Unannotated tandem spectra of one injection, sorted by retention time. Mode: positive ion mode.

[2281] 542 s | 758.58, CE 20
758.58, 999 | 212.10, 45 | 185.08, 53 | 184.08, 895

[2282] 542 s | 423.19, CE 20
423.19, 617 | 212.10, 999 | 116.08, 282 | 85.03, 321

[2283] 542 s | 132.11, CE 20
105.05, 84 | 103.06, 591 | 87.10, 75 | 86.10, 999

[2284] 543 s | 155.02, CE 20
116.08, 706 | 98.99, 280 | 70.07, 999

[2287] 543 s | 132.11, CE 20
105.05, 35 | 103.06, 167 | 87.10, 59 | 86.10, 999 |
73.07, 26

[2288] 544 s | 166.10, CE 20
121.09, 80 | 120.09, 999 | 107.05, 28 | 104.06, 21 |
103.06, 250 | 93.07, 39 | 91.06, 23 | 79.06, 29

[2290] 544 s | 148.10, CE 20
107.05, 220 | 103.06, 492 | 79.06, 333 | 74.03, 999

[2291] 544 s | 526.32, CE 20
526.39, 68 | 524.38, 999 | 506.37, 50 | 185.08, 26 |
184.08, 407 | 117.08, 38 | 116.08, 619 | 104.11, 395 |
86.10, 23

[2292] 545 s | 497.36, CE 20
497.35, 517 | 479.34, 28 | 478.34, 105 | 313.28, 38 |
258.12, 27 | 185.08, 59 | 184.08, 999 | 116.08, 48 |
105.11, 66 | 104.11, 888 | 86.10, 41

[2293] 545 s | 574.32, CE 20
166.09, 262 | 116.08, 999

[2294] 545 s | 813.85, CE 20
813.70, 178 | 813.63, 171 | 811.68, 204 | 811.61, 155 |
184.08, 643 | 116.07, 999

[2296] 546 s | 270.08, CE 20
212.10, 109 | 116.08, 999 | 70.07, 186

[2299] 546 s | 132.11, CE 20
87.10, 57 | 86.10, 999

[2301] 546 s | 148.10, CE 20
133.04, 114 | 130.09, 41 | 105.05, 39 | 104.06, 152 |
103.06, 63 | 102.06, 85 | 79.06, 38 | 74.03, 999

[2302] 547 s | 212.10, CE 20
212.10, 999 | 168.07, 77 | 166.06, 15 | 125.01, 18 |
123.02, 222 | 90.10, 215 | 88.08, 50 | 72.08, 154

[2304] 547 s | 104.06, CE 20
77.04, 999

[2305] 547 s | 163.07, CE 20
131.05, 23 | 120.09, 999 | 107.05, 27 | 103.06, 281 |
93.07, 45 | 91.06, 26 | 79.06, 35

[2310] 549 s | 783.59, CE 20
783.58, 232 | 184.08, 999

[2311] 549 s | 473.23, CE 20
116.08, 999

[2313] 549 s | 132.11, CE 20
132.11, 20 | 87.10, 70 | 86.10, 999

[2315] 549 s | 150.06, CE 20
150.06, 63 | 134.04, 39 | 133.04, 525 | 130.09, 25 |
106.05, 34 | 105.06, 36 | 105.01, 26 | 104.06, 999 |
103.06, 33 | 102.06, 415 | 87.03, 137 | 85.03, 49 |
84.05, 74 | 75.03, 35 | 74.06, 130 | 74.03, 989

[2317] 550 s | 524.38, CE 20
524.38, 999 | 522.36, 135 | 507.37, 12 | 506.37, 49 |
341.31, 13 | 185.08, 17 | 184.08, 451 | 116.08, 130 |
105.12, 19 | 104.11, 454 | 86.10, 22

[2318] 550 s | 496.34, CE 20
496.35, 999 | 479.34, 16 | 478.34, 51 | 313.28, 14 |
258.12, 15 | 185.08, 36 | 184.08, 585 | 132.11, 14 |
125.01, 12 | 105.11, 31 | 104.11, 552 | 86.10, 29

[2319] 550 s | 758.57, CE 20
758.58, 944 | 756.57, 34 | 185.08, 59 | 184.08, 999

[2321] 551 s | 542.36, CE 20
542.35, 89 | 150.06, 47 | 133.11, 68 | 132.11, 999 |
86.10, 133

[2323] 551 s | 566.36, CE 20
566.36, 71 | 133.11, 68 | 132.11, 999 | 86.10, 162

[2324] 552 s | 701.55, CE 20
701.57, 99 | 185.08, 55 | 184.08, 999 | 148.10, 22

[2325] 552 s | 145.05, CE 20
74.03, 999

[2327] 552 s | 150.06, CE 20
150.06, 67 | 135.03, 24 | 134.04, 31 | 133.04, 542 |
106.05, 38 | 105.06, 55 | 104.06, 999 | 102.06, 372 |
87.03, 128 | 85.03, 47 | 84.05, 81 | 75.03, 24 |
74.06, 109 | 74.03, 451

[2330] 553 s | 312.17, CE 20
150.06, 24 | 133.11, 66 | 132.11, 999 | 130.09, 28 |
87.10, 28 | 86.10, 622

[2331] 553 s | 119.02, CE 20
117.08, 136 | 105.05, 308 | 103.06, 999 | 95.05, 145 |
93.07, 154 | 91.06, 172 | 77.04, 114 | 77.01, 130 |
71.07, 715 | 70.07, 292

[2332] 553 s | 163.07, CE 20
131.05, 23 | 120.09, 999 | 107.05, 37 | 103.06, 271 |
93.07, 39 | 79.06, 31

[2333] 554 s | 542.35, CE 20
542.36, 65 | 393.25, 55 | 150.06, 59 | 133.11, 74 |
132.11, 999 | 86.10, 170

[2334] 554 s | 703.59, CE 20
703.59, 429 | 701.57, 76 | 185.08, 76 | 184.08, 999 |
150.06, 40

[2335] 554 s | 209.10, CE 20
192.07, 221 | 174.06, 120 | 168.07, 255 | 150.06, 162 |
146.07, 389 | 136.08, 397 | 132.05, 108 | 123.02, 999 |
120.05, 368 | 118.07, 311 | 94.07, 499 | 90.10, 900 |
88.08, 228 | 74.03, 245 | 72.08, 632

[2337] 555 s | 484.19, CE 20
482.37, 223 | 132.11, 80 | 130.09, 54 | 117.08, 49 |
116.08, 999 | 104.11, 226

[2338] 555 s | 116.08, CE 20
116.08, 111 | 71.07, 47 | 70.07, 999

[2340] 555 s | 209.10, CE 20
192.07, 179 | 174.06, 185 | 168.07, 285 | 150.06, 208 |
146.07, 632 | 136.08, 531 | 123.02, 660 | 120.05, 460 |
118.07, 401 | 104.06, 79 | 99.01, 89 | 94.07, 999 |
90.10, 744 | 88.08, 240 | 74.03, 332 | 72.08, 511

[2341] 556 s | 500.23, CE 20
500.23, 116 | 498.36, 145 | 497.35, 186 | 185.08, 30 |
184.08, 116 | 150.06, 21 | 133.11, 78 | 132.11, 999 |
131.09, 25 | 130.09, 334 | 105.11, 39 | 104.11, 85 |
86.10, 212

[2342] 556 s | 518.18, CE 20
518.19, 49 | 184.08, 66 | 152.06, 64 | 151.07, 62 |
150.06, 999 | 148.10, 140 | 133.04, 92 | 104.11, 83 |
104.06, 79

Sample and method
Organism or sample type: Homo sapiens
Instrument: Bruker Impact II QqTOF
Sample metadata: method: HILIC; SeQuant ZIC-pHILIC Column; Bruker Impact II QqTOF; clinical group: compensated NAFLD-related cirrhosis; material: serum; chromatography: HILIC; SeQuant ZIC-pHILIC Column
Project: Cirrhosis-related metabolomics study
Repository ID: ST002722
